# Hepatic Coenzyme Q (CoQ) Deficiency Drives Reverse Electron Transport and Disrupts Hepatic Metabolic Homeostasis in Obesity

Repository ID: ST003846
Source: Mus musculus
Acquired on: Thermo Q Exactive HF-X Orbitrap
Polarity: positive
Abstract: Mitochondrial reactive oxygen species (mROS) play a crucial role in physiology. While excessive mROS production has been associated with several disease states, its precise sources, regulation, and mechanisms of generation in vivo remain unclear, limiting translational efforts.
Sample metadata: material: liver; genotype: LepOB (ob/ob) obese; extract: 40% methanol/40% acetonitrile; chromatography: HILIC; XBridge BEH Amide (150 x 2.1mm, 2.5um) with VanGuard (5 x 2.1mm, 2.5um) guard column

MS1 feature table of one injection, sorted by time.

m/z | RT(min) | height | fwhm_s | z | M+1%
202.970 | 5.28 | 1.7e4 | 9 | - | -
120.967 | 5.28 | 1.5e4 | 10 | - | -
165.051 | 5.30 | 1.7e5 | 52 | - | -
302.974 | 5.30 | 1.7e5 | 12 | - | -
244.932 | 5.30 | 1.3e5 | 10 | - | -
202.180 | 5.30 | 5.3e4 | 241 | - | -
96.958 | 5.30 | 5.0e4 | 10 | - | -
241.155 | 5.30 | 4.5e4 | 10 | - | -
402.921 | 5.30 | 3.8e4 | 6 | - | -
281.952 | 5.30 | 3.8e4 | 18 | - | -
140.032 | 5.30 | 3.6e4 | 33 | - | -
220.181 | 5.30 | 3.4e4 | 47 | - | -
444.932 | 5.30 | 3.2e4 | 10 | - | -
257.976 | 5.30 | 2.9e4 | 18 | - | -
250.949 | 5.30 | 2.6e4 | 35 | - | -
278.908 | 5.30 | 2.5e4 | 8 | - | -
420.948 | 5.30 | 2.4e4 | 10 | - | -
321.952 | 5.30 | 2.4e4 | 9 | - | -
322.914 | 5.30 | 2.1e4 | 8 | - | -
496.934 | 5.30 | 2.1e4 | 9 | - | -
200.947 | 5.30 | 1.9e4 | 7 | - | -
298.936 | 5.30 | 1.8e4 | 8 | - | -
334.865 | 5.30 | 1.8e4 | 6 | - | -
360.959 | 5.30 | 1.7e4 | 7 | - | -
210.957 | 5.30 | 1.6e4 | 8 | - | -
158.973 | 5.32 | 1.5e5 | 61 | - | -
420.971 | 5.32 | 1.2e5 | 13 | - | -
204.940 | 5.32 | 1.1e5 | 10 | - | -
286.943 | 5.32 | 1.0e5 | 13 | - | -
202.922 | 5.32 | 9.3e4 | 10 | - | -
263.985 | 5.32 | 9.1e4 | 14 | - | -
237.911 | 5.32 | 8.7e4 | 9 | 1 | 25
124.087 | 5.32 | 6.3e4 | 72 | - | -
268.893 | 5.32 | 5.9e4 | 9 | - | -
310.904 | 5.32 | 5.9e4 | 10 | - | -
462.959 | 5.32 | 5.6e4 | 12 | - | -
362.929 | 5.32 | 5.5e4 | 12 | - | -
241.050 | 5.32 | 5.3e4 | 44 | - | -
184.971 | 5.32 | 4.9e4 | 21 | - | -
181.974 | 5.32 | 4.7e4 | 13 | - | -
368.946 | 5.32 | 4.4e4 | 13 | - | -
338.945 | 5.32 | 4.2e4 | 13 | - | -
187.999 | 5.32 | 3.7e4 | 17 | - | -
386.890 | 5.32 | 3.7e4 | 8 | - | -
274.910 | 5.32 | 3.6e4 | 10 | - | -
102.969 | 5.32 | 3.5e4 | 42 | - | -
274.941 | 5.32 | 3.4e4 | 13 | - | -
212.897 | 5.32 | 3.1e4 | 24 | - | -
324.846 | 5.32 | 3.1e4 | 25 | - | -
316.002 | 5.32 | 2.9e4 | 45 | - | -
322.848 | 5.32 | 2.8e4 | 23 | - | -
129.052 | 5.32 | 2.7e4 | 10 | - | -
192.888 | 5.32 | 2.5e4 | 9 | - | -
350.896 | 5.32 | 2.4e4 | 9 | - | -
171.993 | 5.32 | 2.0e4 | 21 | - | -
392.907 | 5.32 | 2.0e4 | 7 | - | -
162.993 | 5.32 | 1.9e4 | 11 | - | -
194.886 | 5.32 | 1.9e4 | 25 | - | -
377.849 | 5.32 | 1.8e4 | 7 | - | -
408.938 | 5.32 | 1.7e4 | 8 | - | -
136.074 | 5.32 | 1.6e4 | 47 | - | -
178.961 | 5.32 | 1.6e4 | 5 | - | -
185.022 | 5.34 | 1.0e5 | 47 | - | -
288.916 | 5.34 | 4.3e4 | 10 | - | -
183.084 | 5.34 | 4.1e4 | 8 | - | -
105.996 | 5.34 | 3.8e4 | 16 | - | -
187.957 | 5.34 | 1.9e4 | 16 | - | -
247.011 | 5.37 | 9.7e4 | 5 | - | -
123.056 | 5.37 | 8.9e4 | 9 | - | -
240.181 | 5.37 | 6.8e4 | 14 | - | -
84.081 | 5.37 | 5.4e4 | 5 | - | -
287.039 | 5.37 | 4.5e4 | 7 | - | -
165.139 | 5.37 | 4.1e4 | 40 | - | -
327.008 | 5.37 | 1.5e4 | 12 | - | -
246.012 | 5.39 | 1.7e5 | 5 | - | -
244.014 | 5.39 | 1.1e5 | 8 | - | -
265.116 | 5.39 | 7.7e4 | 20 | - | -
163.048 | 5.39 | 6.7e4 | 7 | - | -
261.041 | 5.39 | 6.0e4 | 7 | - | -
233.063 | 5.39 | 3.4e4 | 12 | - | -
146.165 | 5.39 | 3.1e4 | 35 | - | -
263.039 | 5.39 | 2.9e4 | 5 | - | -
346.964 | 5.39 | 2.2e4 | 17 | - | -
162.113 | 5.39 | 1.9e4 | 5 | - | -
363.091 | 5.41 | 5.3e4 | 7 | - | -
95.061 | 5.41 | 4.0e4 | 9 | - | -
459.010 | 5.41 | 3.6e4 | 17 | - | -
138.993 | 5.41 | 3.3e4 | 16 | - | -
257.100 | 5.41 | 3.1e4 | 18 | - | -
242.953 | 5.41 | 3.1e4 | 17 | - | -
202.988 | 5.41 | 3.0e4 | 8 | - | -
365.089 | 5.41 | 2.5e4 | 5 | - | -
302.024 | 5.41 | 2.2e4 | 16 | - | -
220.998 | 5.41 | 1.6e4 | 7 | - | -
262.192 | 5.41 | 1.6e4 | 18 | - | -
359.125 | 5.43 | 1.8e5 | 17 | 1 | 13
162.050 | 5.43 | 1.3e5 | 8 | - | -
216.055 | 5.43 | 9.1e4 | 6 | - | -
239.021 | 5.43 | 8.8e4 | 6 | - | -
267.968 | 5.43 | 7.5e4 | 17 | - | -
238.036 | 5.43 | 5.8e4 | 6 | - | -
320.039 | 5.43 | 4.9e4 | 6 | - | -
90.092 | 5.43 | 4.6e4 | 35 | - | -
241.020 | 5.43 | 4.2e4 | 5 | - | -
516.160 | 5.43 | 3.9e4 | 6 | - | -
140.068 | 5.43 | 3.7e4 | 20 | - | -
358.078 | 5.43 | 3.7e4 | 6 | - | -
289.071 | 5.43 | 3.6e4 | 16 | - | -
234.027 | 5.43 | 3.0e4 | 6 | - | -
273.167 | 5.43 | 2.9e4 | 37 | - | -
257.081 | 5.43 | 2.5e4 | 6 | - | -
196.181 | 5.43 | 2.5e4 | 25 | - | -
285.056 | 5.43 | 2.0e4 | 14 | - | -
499.029 | 5.43 | 1.7e4 | 12 | - | -
198.088 | 5.46 | 1.9e5 | 8 | 1 | 8
189.087 | 5.46 | 1.4e5 | 6 | - | -
194.118 | 5.46 | 1.3e5 | 40 | - | -
143.118 | 5.46 | 1.1e5 | 6 | - | -
126.092 | 5.46 | 1.1e5 | 6 | - | -
130.050 | 5.46 | 8.5e4 | 6 | - | -
430.162 | 5.46 | 7.6e4 | 14 | - | -
250.941 | 5.46 | 6.9e4 | 17 | - | -
244.079 | 5.46 | 6.6e4 | 13 | - | -
172.061 | 5.46 | 6.4e4 | 5 | - | -
233.051 | 5.46 | 5.2e4 | 6 | - | -
170.129 | 5.46 | 4.6e4 | 32 | - | -
258.584 | 5.46 | 4.6e4 | 6 | - | -
220.069 | 5.46 | 3.9e4 | 6 | - | -
413.266 | 5.46 | 3.6e4 | 28 | - | -
330.098 | 5.46 | 3.2e4 | 13 | - | -
283.032 | 5.46 | 2.9e4 | 14 | - | -
418.100 | 5.46 | 2.8e4 | 5 | - | -
202.069 | 5.46 | 2.8e4 | 17 | - | -
160.000 | 5.46 | 2.6e4 | 16 | - | -
300.126 | 5.46 | 2.2e4 | 27 | - | -
115.087 | 5.46 | 2.0e4 | 28 | - | -
220.030 | 5.46 | 2.0e4 | 14 | - | -
148.097 | 5.48 | 5.4e4 | 10 | - | -
203.106 | 5.48 | 5.1e4 | 9 | - | -
260.009 | 5.48 | 3.3e4 | 8 | - | -
165.014 | 5.48 | 3.2e4 | 16 | - | -
320.065 | 5.48 | 2.5e4 | 13 | - | -
221.063 | 5.48 | 2.2e4 | 12 | - | -
159.113 | 5.48 | 2.2e4 | 24 | - | -
140.033 | 5.48 | 2.2e4 | 16 | - | -
344.114 | 5.48 | 2.0e4 | 14 | - | -
206.118 | 5.48 | 1.8e4 | 24 | - | -
375.098 | 5.48 | 1.6e4 | 18 | - | -
210.074 | 5.48 | 1.6e4 | 14 | - | -
140.991 | 5.48 | 1.6e4 | 9 | - | -
232.062 | 5.48 | 1.6e4 | 11 | - | -
202.947 | 5.48 | 1.5e4 | 10 | - | -
198.098 | 5.50 | 6.8e4 | 13 | - | -
157.061 | 5.50 | 6.1e4 | 13 | - | -
269.966 | 5.50 | 5.3e4 | 19 | - | -
315.087 | 5.50 | 3.2e4 | 16 | - | -
259.010 | 5.50 | 3.0e4 | 17 | - | -
261.077 | 5.50 | 2.3e4 | 14 | - | -
237.028 | 5.50 | 1.8e4 | 24 | - | -
211.181 | 5.50 | 1.6e4 | 13 | - | -
309.017 | 5.50 | 1.6e4 | 13 | - | -
178.142 | 5.50 | 1.5e4 | 17 | - | -
254.071 | 5.52 | 1.5e5 | 16 | 1 | 13
131.962 | 5.52 | 1.5e5 | 26 | - | -
133.960 | 5.52 | 7.6e4 | 25 | - | -
203.001 | 5.52 | 5.6e4 | 9 | - | -
156.113 | 5.52 | 4.7e4 | 31 | - | -
243.095 | 5.52 | 3.5e4 | 5 | - | -
263.056 | 5.52 | 3.4e4 | 14 | - | -
180.102 | 5.52 | 2.8e4 | 25 | - | -
187.058 | 5.52 | 2.7e4 | 16 | - | -
196.145 | 5.52 | 2.3e4 | 33 | - | -
579.144 | 5.52 | 2.1e4 | 6 | - | -
215.126 | 5.52 | 2.0e4 | 33 | - | -
134.097 | 5.52 | 1.7e4 | 25 | - | -
102.092 | 5.54 | 1.9e5 | 7 | - | -
122.081 | 5.54 | 1.8e5 | 21 | - | -
241.000 | 5.54 | 1.8e5 | 19 | - | -
178.123 | 5.54 | 1.4e5 | 41 | - | -
225.035 | 5.54 | 1.4e5 | 16 | - | -
270.131 | 5.54 | 9.6e4 | 6 | - | -
384.119 | 5.54 | 9.3e4 | 13 | 1 | 24
309.049 | 5.54 | 9.2e4 | 10 | 2 | 22
176.165 | 5.54 | 7.8e4 | 7 | - | -
301.141 | 5.54 | 6.6e4 | 41 | - | -
386.124 | 5.54 | 6.4e4 | 17 | - | -
377.007 | 5.54 | 6.2e4 | 16 | - | -
139.988 | 5.54 | 6.0e4 | 64 | - | -
240.056 | 5.54 | 5.9e4 | 16 | - | -
497.049 | 5.54 | 5.5e4 | 13 | - | -
481.084 | 5.54 | 4.7e4 | 12 | - | -
393.297 | 5.54 | 4.7e4 | 28 | - | -
249.028 | 5.54 | 4.4e4 | 5 | - | -
222.113 | 5.54 | 4.3e4 | 30 | - | -
180.087 | 5.54 | 3.9e4 | 14 | - | -
297.049 | 5.54 | 3.7e4 | 13 | - | -
263.061 | 5.54 | 3.7e4 | 14 | - | -
180.039 | 5.54 | 3.6e4 | 16 | - | -
120.982 | 5.54 | 3.6e4 | 17 | - | -
135.003 | 5.54 | 3.3e4 | 13 | - | -
